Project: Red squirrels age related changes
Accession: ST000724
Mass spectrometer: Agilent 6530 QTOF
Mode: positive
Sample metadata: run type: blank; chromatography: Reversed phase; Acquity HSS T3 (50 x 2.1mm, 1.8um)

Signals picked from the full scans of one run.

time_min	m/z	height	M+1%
23.47	503.398	3.4e3	-
23.47	350.242	3.3e3	-
23.48	777.574	3.2e3	-
23.49	691.540	6.8e3	45
23.50	168.117	2.0e4	19
23.50	188.631	1.6e4	26
23.50	316.253	9.3e3	39
23.50	319.261	4.7e3	-
23.50	812.582	3.9e3	52
23.52	808.584	1.1e4	54
23.52	882.594	1.1e4	60
23.52	699.543	1.0e4	52
23.52	860.610	9.1e3	54
23.52	457.365	5.7e3	33
23.52	839.564	4.2e3	-
23.52	559.470	3.3e3	-
23.52	369.276	9.7e3	-
23.52	347.295	7.0e3	29
23.52	613.469	3.9e3	44
23.53	601.482	1.2e4	38
23.53	807.571	4.4e3	-
23.53	748.534	4.3e3	58
23.54	553.425	5.1e3	45
23.54	920.734	3.2e3	-
23.54	669.465	3.2e3	52
23.55	702.533	6.5e3	54
23.55	116.986	6.3e3	-
23.55	818.587	6.3e3	56
23.55	895.736	5.0e3	-
23.55	933.756	3.9e3	-
23.55	616.448	3.5e3	-
23.55	529.421	3.2e3	-
23.56	853.725	1.0e4	59
23.56	905.750	8.3e3	49
23.56	930.763	5.8e3	-
23.56	910.780	3.5e3	-
23.56	455.323	3.4e3	-
23.57	568.430	8.5e3	53
23.57	891.714	6.4e3	-
23.57	927.747	3.6e3	68
